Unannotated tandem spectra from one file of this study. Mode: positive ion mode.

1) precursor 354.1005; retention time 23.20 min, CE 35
[274.0924, 1000]
[275.0649, 71]

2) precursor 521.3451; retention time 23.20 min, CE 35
[155.0676, 35]
[171.0626, 53]
[184.0731, 47]
[199.0939, 22]
[241.1909, 13]
[243.1203, 115]
[259.1150, 39]
[264.2685, 72]
[287.1464, 49]
[309.3265, 69]
[339.2295, 14]
[345.2052, 45]
[345.2399, 17]
[381.1883, 464]
[382.1919, 55]
[383.2557, 159]
[389.1783, 13]
[395.1675, 73]
[401.2502, 110]
[421.2196, 197]
[422.2247, 41]
[433.2042, 32]
[433.2559, 33]
[435.1990, 29]
[435.2350, 21]
[463.2519, 51]
[463.3029, 63]
[477.2822, 101]
[478.2239, 20]
[502.4978, 38]
[503.2629, 12]
[503.3045, 40]
[504.3099, 43]
[504.3453, 22]
[505.1057, 43]
[521.3449, 1000]

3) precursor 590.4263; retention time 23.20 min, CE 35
[291.2193, 30]
[291.2401, 59]
[335.2685, 24]
[447.2358, 46]
[447.2759, 75]
[448.2789, 12]
[485.3663, 15]
[529.3954, 12]
[573.4247, 1000]
[573.4693, 51]
[574.3708, 104]
[574.4283, 170]

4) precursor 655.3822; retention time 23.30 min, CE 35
[311.2946, 418]
[312.2971, 104]
[330.7751, 35]
[332.9699, 37]
[341.3059, 152]
[351.9762, 33]
[388.9936, 278]
[403.2336, 50]
[407.0734, 32]
[419.2268, 34]
[459.2816, 32]
[479.1522, 499]
[481.5578, 41]
[514.0447, 32]
[515.3346, 217]
[516.3377, 293]
[523.1639, 35]
[529.3728, 821]
[530.3781, 46]
[533.3448, 216]
[534.3475, 136]
[535.3531, 217]
[554.3030, 317]
[555.3060, 180]
[561.1915, 32]
[567.3287, 40]
[590.3674, 193]
[591.3700, 303]
[597.3334, 32]
[599.2543, 63]
[605.9379, 33]
[611.3502, 216]
[637.3933, 1000]
[637.4888, 482]
[638.3973, 239]
[638.4925, 173]

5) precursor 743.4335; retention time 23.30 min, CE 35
[268.1827, 40]
[275.3049, 38]
[286.9908, 46]
[302.3568, 36]
[311.2949, 1000]
[312.2982, 329]
[331.8636, 35]
[352.6635, 38]
[391.1736, 38]
[392.2249, 37]
[410.0029, 43]
[413.8315, 39]
[488.7648, 37]
[509.9158, 42]
[581.3313, 36]
[617.4280, 483]
[621.3990, 384]
[622.4019, 371]
[623.4046, 548]
[638.2711, 42]
[642.3542, 195]
[657.3271, 48]
[664.0247, 40]
[683.4986, 850]
[684.4962, 137]
[684.5043, 67]
[699.4012, 271]
[701.6339, 40]
[721.1484, 76]
[725.1591, 42]
[725.4454, 626]
[725.5372, 155]
[725.5427, 114]
[726.5463, 248]
[730.0159, 61]
[732.3239, 38]

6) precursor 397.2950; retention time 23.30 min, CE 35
[165.0909, 33]
[209.1171, 12]
[271.1540, 1000]
[272.1574, 95]
[291.2319, 27]
[309.2790, 14]
[318.1076, 144]
[318.1700, 23]
[334.1027, 19]
[379.2644, 21]
[379.3040, 18]
[381.2483, 30]

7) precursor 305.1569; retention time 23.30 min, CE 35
[126.0218, 236]
[166.0859, 139]
[168.1017, 219]
[178.2307, 29]
[179.1427, 86]
[180.1019, 268]
[182.1173, 715]
[183.0774, 57]
[183.1209, 196]
[186.1123, 53]
[196.0858, 80]
[212.2371, 120]
[229.1585, 90]
[231.1746, 78]
[246.0761, 237]
[257.0585, 59]
[261.1309, 212]
[261.2210, 96]
[263.8874, 51]
[264.0521, 17]
[276.8970, 86]
[281.8816, 56]
[281.9002, 235]
[283.0119, 54]
[283.0302, 74]
[284.1635, 58]
[286.1300, 17]
[287.1100, 176]
[287.1268, 1000]
[287.1637, 122]
[287.2006, 167]
[287.2371, 102]
[288.1293, 96]
[299.1180, 20]
[300.0215, 101]
[305.1568, 399]

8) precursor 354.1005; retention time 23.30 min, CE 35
[274.1168, 1000]
[275.0765, 251]
[276.0485, 19]

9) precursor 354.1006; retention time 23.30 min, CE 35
[274.1212, 1000]
[275.0557, 135]
[313.0664, 16]
[314.0225, 10]

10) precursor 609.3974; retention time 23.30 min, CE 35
[199.0943, 14]
[221.0846, 7]
[243.1202, 28]
[268.9787, 8]
[271.1516, 18]
[285.0097, 48]
[287.1465, 16]
[299.0617, 23]
[311.2944, 11]
[331.1726, 45]
[347.1673, 17]
[355.0699, 343]
[375.1993, 23]
[415.0370, 8]
[433.2555, 9]
[469.2409, 85]
[471.3082, 34]
[477.2822, 13]
[483.1263, 11]
[483.2199, 15]
[489.3182, 37]
[509.2721, 106]
[510.2773, 12]
[521.3085, 24]
[523.2511, 20]
[523.2901, 12]
[529.3112, 8]
[546.3395, 36]
[550.2152, 13]
[551.3046, 13]
[551.3559, 23]
[565.3333, 29]
[568.2248, 16]
[577.1267, 17]
[591.3594, 17]
[609.3991, 1000]

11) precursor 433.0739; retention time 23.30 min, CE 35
[300.1683, 13]
[311.3035, 11]
[312.2842, 14]
[312.3075, 28]
[313.2869, 27]
[313.3106, 50]
[373.2448, 13]
[375.2297, 17]
[375.2635, 30]
[392.0288, 203]
[392.0613, 329]
[393.0312, 14]
[393.0648, 35]
[410.0379, 622]
[410.0726, 1000]
[411.0409, 81]
[411.0764, 142]
[414.2808, 27]
[414.3158, 34]
[415.2327, 300]
[415.2683, 508]
[416.2363, 79]
[416.2718, 131]
[428.0470, 250]
[428.0848, 417]
[429.0869, 57]

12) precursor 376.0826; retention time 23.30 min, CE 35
[296.0679, 1000]
[297.0997, 31]
[297.1163, 34]

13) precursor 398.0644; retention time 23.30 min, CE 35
[271.1426, 143]
[271.1615, 266]
[272.1645, 61]
[290.1003, 48]
[290.1209, 133]
[316.0784, 42]
[316.1015, 123]
[317.1078, 19]
[319.0967, 538]
[319.1206, 1000]
[334.0873, 497]
[334.1131, 877]
[335.0907, 17]
[335.1164, 108]
[359.1431, 11]
[379.2225, 11]
[379.3108, 12]
[380.1686, 26]
[380.1991, 39]
[381.1778, 32]

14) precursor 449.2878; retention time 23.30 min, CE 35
[127.0366, 17]
[165.0910, 44]
[171.0627, 10]
[189.0547, 26]
[199.0941, 158]
[215.0890, 118]
[232.9859, 10]
[243.1202, 67]
[274.1438, 237]
[337.1621, 1000]
[338.1656, 113]
[370.0829, 11]
[377.1933, 105]
[378.2008, 27]
[386.7384, 200]
[387.2400, 46]
[389.2302, 33]
[389.2667, 33]
[391.2104, 23]
[391.2460, 34]
[391.2808, 11]
[393.0863, 250]
[414.2991, 18]
[424.2526, 18]
[425.7211, 10]
[426.1349, 11]
[427.1464, 128]
[427.2331, 20]
[430.2960, 22]
[431.2397, 23]
[431.2755, 51]
[431.3140, 11]
[444.1427, 17]
[445.1570, 116]
[449.2873, 550]

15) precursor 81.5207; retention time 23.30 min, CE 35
[54.0341, 188]
[56.9652, 1000]
[76.5151, 13]
[79.0182, 393]
[81.5207, 40]

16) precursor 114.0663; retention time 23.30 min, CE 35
[85.9934, 1000]

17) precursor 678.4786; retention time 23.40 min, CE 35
[247.2114, 14]
[291.2193, 42]
[291.2401, 82]
[309.1994, 20]
[335.2428, 16]
[335.2684, 50]
[535.2819, 38]
[535.3343, 66]
[573.3675, 11]
[573.4244, 27]
[617.3900, 21]
[617.4542, 33]
[661.4122, 699]
[661.4834, 1000]
[661.5384, 25]
[662.4156, 45]
[662.4873, 124]

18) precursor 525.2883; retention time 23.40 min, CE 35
[506.3791, 1000]

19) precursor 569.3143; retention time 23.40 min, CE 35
[551.1089, 1000]

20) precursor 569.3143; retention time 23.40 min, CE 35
[509.5685, 880]
[551.2683, 1000]

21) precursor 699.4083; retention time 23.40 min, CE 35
[311.2939, 680]
[312.2983, 183]
[339.7902, 34]
[419.2256, 156]
[439.3411, 323]
[472.3139, 59]
[558.2957, 37]
[559.3630, 399]
[560.3646, 578]
[573.3985, 755]
[574.4070, 41]
[577.3718, 383]
[578.3753, 316]
[579.3758, 534]
[586.9057, 34]
[594.3475, 33]
[597.3235, 162]
[598.3293, 310]
[599.3327, 187]
[610.3026, 305]
[611.3065, 382]
[613.2991, 143]
[620.2052, 34]
[634.4005, 40]
[635.3950, 92]
[635.4011, 54]
[639.2827, 49]
[640.2472, 301]
[655.3725, 275]
[658.2578, 329]
[675.8670, 124]
[676.2304, 44]
[681.4189, 1000]
[681.5127, 597]
[682.4240, 42]
[682.5201, 254]

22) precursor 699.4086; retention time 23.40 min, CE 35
[264.2687, 51]
[311.2951, 1000]
[312.2985, 330]
[320.7383, 54]
[332.2801, 49]
[338.0328, 47]
[345.0608, 54]
[419.2269, 251]
[439.3426, 321]
[463.2518, 49]
[518.4941, 206]
[519.4977, 121]
[524.2306, 47]
[536.5057, 165]
[537.5075, 52]
[554.5307, 48]
[559.3616, 403]
[560.3652, 554]
[573.4001, 956]
[577.3739, 423]
[578.3727, 208]
[579.3812, 406]
[598.3311, 286]
[610.3062, 285]
[611.3075, 377]
[613.3034, 231]
[635.3986, 76]
[639.2829, 233]
[655.3745, 318]
[681.3617, 55]
[681.4211, 950]
[681.5135, 883]
[682.4251, 240]
[682.5167, 240]
[688.6082, 65]

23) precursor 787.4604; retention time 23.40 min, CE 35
[283.2628, 7]
[311.2943, 222]
[312.2978, 49]
[352.8277, 7]
[440.1404, 8]
[523.2570, 7]
[539.2928, 7]
[552.9666, 8]
[647.4147, 12]
[648.4185, 49]
[661.4514, 93]
[665.4249, 51]
[666.4286, 47]
[667.4303, 62]
[685.0242, 11]
[686.3854, 8]
[690.8743, 7]
[698.3501, 29]
[699.3587, 34]
[700.3612, 9]
[701.3533, 41]
[743.4259, 36]
[751.9359, 8]
[755.6160, 7]
[769.4722, 23]
[769.4821, 31]
[769.5575, 111]
[770.5736, 48]
[776.1531, 12]
[778.0539, 8]
[787.4663, 1000]

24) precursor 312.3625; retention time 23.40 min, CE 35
[295.1364, 1000]

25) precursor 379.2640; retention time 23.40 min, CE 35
[112.0755, 28]
[164.1067, 41]
[195.1226, 24]
[215.0702, 74]
[268.1542, 25]
[300.1590, 1000]
[310.8529, 17]
[321.2044, 15]
[321.2398, 118]
[334.2356, 16]
[357.2106, 16]
[361.0737, 29]
[361.2722, 28]
[363.3104, 105]

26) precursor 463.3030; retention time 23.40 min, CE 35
[180.7943, 13]
[190.9323, 13]
[199.0986, 157]
[215.0939, 94]
[225.7408, 13]
[239.1721, 13]
[240.1131, 12]
[243.1261, 17]
[253.9681, 13]
[321.2659, 14]
[323.1098, 14]
[323.1327, 87]
[326.3051, 12]
[335.8583, 12]
[337.1470, 532]
[337.1728, 1000]
[337.9504, 13]
[338.1504, 73]
[338.1759, 88]
[339.2785, 110]
[347.6580, 14]
[351.8247, 15]
[356.1938, 13]
[377.1760, 134]
[377.2070, 227]
[380.7661, 12]
[403.2624, 19]
[403.2935, 19]
[405.2785, 111]
[405.3120, 147]
[406.2820, 13]
[425.5180, 13]
[439.4532, 12]
[445.1982, 13]
[445.3091, 70]
[445.3467, 66]

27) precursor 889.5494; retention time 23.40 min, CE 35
[639.3554, 7]
[817.4547, 9]
[889.5473, 1000]

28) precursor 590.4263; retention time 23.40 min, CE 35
[221.1428, 15]
[235.1381, 36]
[247.2108, 18]
[255.1651, 34]
[265.1706, 30]
[291.2195, 179]
[291.2402, 347]
[292.2436, 55]
[317.2560, 20]
[323.1938, 19]
[335.2431, 81]
[335.2688, 140]
[359.2175, 21]
[447.2360, 287]
[447.2761, 459]
[448.2401, 17]
[448.2791, 75]
[485.3222, 48]
[485.3665, 86]
[529.3452, 61]
[529.3957, 92]
[574.3709, 684]
[574.4284, 1000]

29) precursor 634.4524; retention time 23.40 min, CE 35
[178.2312, 15]
[221.1427, 35]
[235.1380, 38]
[247.2113, 61]
[255.1647, 26]
[265.1713, 44]
[273.2277, 14]
[279.1663, 62]
[291.2194, 202]
[291.2401, 389]
[292.2432, 32]
[299.1938, 69]
[309.1993, 70]
[317.2564, 70]
[335.2429, 169]
[335.2686, 316]
[336.2713, 22]
[403.2462, 19]
[423.3234, 12]
[447.2739, 17]
[491.2588, 300]
[491.3047, 462]
[492.3076, 68]
[511.3830, 30]
[529.3443, 104]
[529.3954, 166]
[573.3676, 119]
[573.4246, 171]
[599.4395, 28]
[618.3928, 678]
[618.4582, 1000]

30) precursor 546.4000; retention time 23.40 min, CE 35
[279.1651, 15]
[291.2198, 28]
[291.2402, 89]
[317.2547, 12]
[335.2428, 101]
[335.2685, 169]
[336.2488, 12]
[336.2717, 18]
[403.2129, 267]
[403.2469, 459]
[404.2164, 57]
[404.2500, 83]
[485.3643, 38]
[530.3474, 665]
[530.3994, 1000]
